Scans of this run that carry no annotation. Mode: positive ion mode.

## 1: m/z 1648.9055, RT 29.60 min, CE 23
153.788 (794), 187.272 (893), 241.799 (810), 261.756 (785), 278.455 (856), 397.607 (999), 670.937 (928), 1381.367 (878)

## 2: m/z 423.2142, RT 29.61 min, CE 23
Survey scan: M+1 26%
54.915 (52), 119.073 (45), 125.107 (43), 202.090 (101), 226.108 (44), 423.213 (999)

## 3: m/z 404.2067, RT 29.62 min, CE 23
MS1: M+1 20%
53.286 (684), 55.455 (645), 88.978 (999), 102.765 (777), 156.295 (669), 176.537 (649), 230.465 (640), 337.918 (572)

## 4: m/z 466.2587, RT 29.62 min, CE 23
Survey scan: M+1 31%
65.934 (855), 86.708 (882), 104.570 (999), 442.237 (882)

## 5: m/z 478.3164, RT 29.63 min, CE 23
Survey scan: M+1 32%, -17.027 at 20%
164.913 (925), 271.921 (835), 381.843 (899), 404.241 (937), 453.229 (999)

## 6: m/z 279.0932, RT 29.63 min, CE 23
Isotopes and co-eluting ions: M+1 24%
84.050 (43), 105.934 (44), 126.845 (43), 146.992 (50), 181.986 (48), 279.093 (999)

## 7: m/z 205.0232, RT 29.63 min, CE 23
61.078 (84), 82.995 (79), 88.978 (86), 201.203 (70), 205.023 (999)

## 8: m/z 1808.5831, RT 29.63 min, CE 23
300.031 (832), 382.506 (827), 580.746 (808), 804.073 (781), 1391.667 (805), 1603.347 (999), 1643.981 (989)

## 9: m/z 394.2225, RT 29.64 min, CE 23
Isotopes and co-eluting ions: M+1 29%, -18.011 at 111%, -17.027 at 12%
73.018 (702), 98.891 (793), 118.900 (820), 144.126 (999), 184.981 (765), 246.231 (941)

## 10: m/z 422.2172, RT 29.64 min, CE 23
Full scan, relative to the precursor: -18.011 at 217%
59.911 (705), 65.032 (999), 81.945 (679), 145.998 (651), 228.963 (791), 306.377 (747)

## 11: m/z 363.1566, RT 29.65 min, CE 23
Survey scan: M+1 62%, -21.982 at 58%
70.042 (161), 88.978 (202), 144.949 (144), 190.092 (148), 233.055 (224), 363.157 (999)

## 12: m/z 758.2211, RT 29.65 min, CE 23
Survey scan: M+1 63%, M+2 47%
149.045 (147), 221.085 (222), 239.096 (221), 281.051 (336), 299.062 (999), 355.070 (413), 359.028 (405), 415.037 (490), 429.088 (682), 503.107 (569)

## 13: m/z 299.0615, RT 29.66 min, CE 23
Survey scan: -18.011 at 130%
66.223 (591), 75.162 (584), 98.267 (675), 122.632 (554), 218.311 (695), 225.127 (999)

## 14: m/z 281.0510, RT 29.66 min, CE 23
58.943 (322), 115.018 (316), 250.831 (420), 281.052 (999)

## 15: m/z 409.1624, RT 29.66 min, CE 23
85.884 (285), 107.134 (267), 140.147 (289), 343.829 (311), 409.163 (999)

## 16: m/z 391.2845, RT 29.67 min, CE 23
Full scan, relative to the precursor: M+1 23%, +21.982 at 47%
58.990 (573), 97.888 (632), 107.978 (619), 116.937 (617), 142.085 (619), 202.089 (999), 325.785 (631), 329.017 (630), 342.377 (593)

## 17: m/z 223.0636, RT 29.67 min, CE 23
50.875 (226), 52.254 (237), 97.850 (253), 125.664 (222), 135.014 (234), 154.315 (234), 223.063 (999)

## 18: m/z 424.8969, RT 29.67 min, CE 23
152.056 (610), 154.098 (538), 202.089 (999), 287.359 (638), 420.044 (574)

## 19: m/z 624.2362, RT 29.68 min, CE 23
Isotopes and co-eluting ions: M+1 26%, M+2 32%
127.850 (841), 172.096 (999), 280.698 (729), 295.111 (806), 300.890 (959), 622.625 (828)

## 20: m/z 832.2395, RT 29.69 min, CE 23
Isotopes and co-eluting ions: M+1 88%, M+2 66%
107.011 (94), 160.036 (96), 221.084 (231), 281.051 (157), 299.062 (250), 343.827 (99), 355.070 (999), 357.666 (90), 429.086 (133), 674.513 (102)

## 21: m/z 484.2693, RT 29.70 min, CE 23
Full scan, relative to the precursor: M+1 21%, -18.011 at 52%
96.021 (238), 170.055 (226), 202.089 (490), 218.859 (258), 424.880 (276), 484.275 (999)

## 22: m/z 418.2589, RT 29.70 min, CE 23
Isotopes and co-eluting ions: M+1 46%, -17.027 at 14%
73.900 (837), 88.978 (999), 178.871 (881), 350.893 (979), 394.873 (959), 404.881 (972)

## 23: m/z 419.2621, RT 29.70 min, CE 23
84.030 (967), 129.015 (875), 175.920 (999), 217.006 (926), 263.071 (901), 271.950 (944), 275.881 (861)

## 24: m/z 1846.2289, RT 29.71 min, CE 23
173.318 (964), 184.405 (943), 228.966 (977), 267.131 (810), 325.308 (775), 438.828 (879), 538.543 (892), 753.247 (868), 914.615 (837), 1121.160 (999)

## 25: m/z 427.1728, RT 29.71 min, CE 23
65.089 (196), 300.357 (196), 312.140 (204), 427.173 (999)

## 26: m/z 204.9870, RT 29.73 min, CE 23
62.029 (117), 88.978 (154), 112.902 (102), 135.003 (129), 204.987 (999)

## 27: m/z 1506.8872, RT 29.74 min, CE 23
159.739 (530), 170.799 (546), 196.499 (536), 202.089 (999), 222.743 (686), 360.517 (523), 364.358 (569), 455.217 (579), 623.279 (551), 1336.478 (565)

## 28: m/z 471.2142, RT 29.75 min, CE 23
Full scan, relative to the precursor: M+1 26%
119.070 (151), 141.833 (141), 157.071 (131), 238.070 (144), 385.379 (126), 416.934 (129), 441.653 (148), 471.214 (999)

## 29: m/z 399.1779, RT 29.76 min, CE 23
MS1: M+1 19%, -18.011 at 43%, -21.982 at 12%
56.016 (23), 205.025 (22), 239.264 (21), 250.783 (19), 297.187 (21), 375.936 (24), 399.177 (999)

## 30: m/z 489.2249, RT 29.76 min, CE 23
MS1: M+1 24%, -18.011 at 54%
87.897 (48), 193.125 (61), 202.090 (103), 228.963 (64), 258.988 (56), 266.035 (59), 304.672 (56), 489.226 (999)

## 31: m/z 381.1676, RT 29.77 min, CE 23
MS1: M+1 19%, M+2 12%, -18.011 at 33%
71.106 (47), 89.893 (58), 228.966 (257), 381.167 (999)

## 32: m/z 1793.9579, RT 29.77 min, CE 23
172.849 (225), 228.962 (999), 267.399 (226), 290.285 (229), 428.059 (257), 619.641 (217), 655.922 (225), 695.350 (242), 748.797 (224), 1551.195 (287)

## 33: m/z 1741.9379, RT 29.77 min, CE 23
335.407 (601), 376.467 (655), 441.883 (675), 484.431 (627), 519.854 (636), 635.196 (726), 802.237 (749), 949.914 (661), 1353.273 (999), 1372.268 (644)

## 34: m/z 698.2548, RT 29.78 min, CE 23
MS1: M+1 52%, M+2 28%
115.999 (512), 116.931 (534), 193.137 (563), 202.089 (999), 228.964 (638), 376.784 (537)

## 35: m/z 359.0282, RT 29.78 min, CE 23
57.996 (595), 135.907 (641), 206.130 (593), 228.961 (999)

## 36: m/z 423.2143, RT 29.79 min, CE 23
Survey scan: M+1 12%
80.912 (54), 187.989 (50), 382.678 (54), 423.214 (999)

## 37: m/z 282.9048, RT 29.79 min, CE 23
115.947 (467), 157.079 (459), 170.175 (511), 181.888 (520), 202.089 (999)

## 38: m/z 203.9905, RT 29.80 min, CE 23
120.981 (164), 136.865 (177), 148.956 (155), 162.129 (195), 202.078 (896), 203.990 (999)

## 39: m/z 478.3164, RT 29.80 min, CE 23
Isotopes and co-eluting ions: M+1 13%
52.039 (192), 120.117 (188), 153.096 (169), 202.078 (999), 203.083 (154), 203.237 (160), 220.871 (165), 390.093 (170), 414.679 (205)

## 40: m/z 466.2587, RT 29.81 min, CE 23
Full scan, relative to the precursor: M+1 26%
55.919 (204), 126.931 (205), 202.078 (999), 203.082 (282), 304.285 (162), 357.426 (173), 416.311 (227)

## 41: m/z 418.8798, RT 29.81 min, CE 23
58.375 (129), 66.347 (139), 84.549 (135), 167.634 (132), 172.654 (131), 202.077 (999), 207.770 (142), 219.031 (126)

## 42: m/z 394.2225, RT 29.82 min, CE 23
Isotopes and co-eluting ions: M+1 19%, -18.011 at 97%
55.937 (115), 103.126 (130), 152.890 (120), 176.971 (138), 202.078 (999), 279.202 (139)

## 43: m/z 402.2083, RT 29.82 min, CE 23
126.999 (164), 131.856 (181), 202.078 (999), 203.120 (195), 228.960 (643), 228.976 (286)

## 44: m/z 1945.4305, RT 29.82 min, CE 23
165.004 (226), 202.078 (999), 228.962 (959), 330.734 (231), 366.013 (225), 378.735 (231), 670.796 (218), 687.251 (231), 964.597 (223), 1203.614 (230)

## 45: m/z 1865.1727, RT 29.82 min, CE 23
170.204 (279), 202.078 (999), 212.611 (283), 228.148 (275), 496.003 (269), 984.546 (266), 1071.984 (259), 1136.430 (320), 1177.566 (285), 1365.042 (294)

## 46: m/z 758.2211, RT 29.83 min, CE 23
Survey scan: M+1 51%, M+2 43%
202.078 (336), 221.085 (225), 239.095 (205), 281.051 (389), 299.062 (999), 355.070 (341), 359.029 (291), 415.036 (482), 429.089 (542), 503.107 (400)

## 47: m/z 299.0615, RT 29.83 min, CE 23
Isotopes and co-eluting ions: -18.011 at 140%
50.930 (120), 51.899 (130), 85.070 (133), 89.093 (152), 120.097 (129), 202.078 (999), 225.128 (228)

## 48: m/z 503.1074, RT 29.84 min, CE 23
64.088 (267), 81.044 (314), 88.978 (264), 141.096 (240), 181.831 (219), 280.166 (230), 281.052 (662), 299.062 (999), 403.409 (269), 415.036 (545)

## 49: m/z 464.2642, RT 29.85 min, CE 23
71.036 (755), 174.175 (884), 250.957 (902), 361.864 (999), 445.782 (779)

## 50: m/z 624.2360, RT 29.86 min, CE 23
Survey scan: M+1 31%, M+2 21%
67.034 (922), 215.973 (899), 316.884 (870), 388.880 (853), 492.157 (863), 592.561 (999)

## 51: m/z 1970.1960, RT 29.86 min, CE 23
192.067 (531), 202.089 (999), 228.415 (514), 264.175 (477), 402.028 (505), 744.546 (544), 1186.261 (555), 1241.252 (492), 1420.402 (525), 1620.305 (549)

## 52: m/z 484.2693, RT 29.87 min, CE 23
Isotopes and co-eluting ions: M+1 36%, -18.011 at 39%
80.106 (366), 94.038 (342), 109.939 (350), 228.966 (835), 249.761 (340), 270.791 (381), 274.104 (349), 385.701 (297), 452.311 (295), 484.275 (999)

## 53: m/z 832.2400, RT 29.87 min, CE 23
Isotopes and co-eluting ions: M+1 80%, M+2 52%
221.085 (168), 225.044 (96), 239.096 (136), 281.052 (151), 299.062 (162), 313.732 (91), 355.070 (999), 415.035 (102), 429.091 (123), 694.969 (92)

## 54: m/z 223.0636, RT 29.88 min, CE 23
70.031 (160), 92.122 (189), 189.221 (181), 223.064 (999)

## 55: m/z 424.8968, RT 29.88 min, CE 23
61.091 (820), 61.992 (799), 78.078 (795), 81.073 (999), 88.112 (817), 313.834 (855), 359.766 (819)

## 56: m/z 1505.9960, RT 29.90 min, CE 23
179.861 (340), 182.004 (447), 189.907 (348), 224.789 (340), 228.958 (938), 228.974 (999), 316.033 (357), 337.195 (422), 435.863 (333), 505.429 (398)

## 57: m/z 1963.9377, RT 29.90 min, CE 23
169.939 (719), 174.183 (706), 179.298 (675), 202.089 (999), 298.036 (690), 302.483 (719), 463.802 (814), 525.405 (672), 849.601 (896), 1476.898 (730)

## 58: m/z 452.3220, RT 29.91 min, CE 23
51.059 (953), 157.930 (803), 158.982 (999), 256.874 (925), 262.911 (976), 356.111 (925)

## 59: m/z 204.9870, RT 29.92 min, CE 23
55.044 (86), 67.023 (93), 83.118 (124), 88.978 (148), 107.141 (100), 159.855 (89), 196.835 (104), 204.987 (999)

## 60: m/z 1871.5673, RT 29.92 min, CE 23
200.806 (917), 213.774 (918), 318.980 (952), 387.419 (806), 398.167 (884), 560.760 (999), 770.957 (906), 855.928 (860), 972.307 (873), 1318.102 (973)

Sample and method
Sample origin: Homo sapiens
MS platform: Thermo Orbitrap Exploris 240
Run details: time: 48 hours post infection; strain: HFF-hTERT fibroblasts; treatment: HCMV infection (TB40/E-GFP); material: cultured fibroblast cells
Dataset: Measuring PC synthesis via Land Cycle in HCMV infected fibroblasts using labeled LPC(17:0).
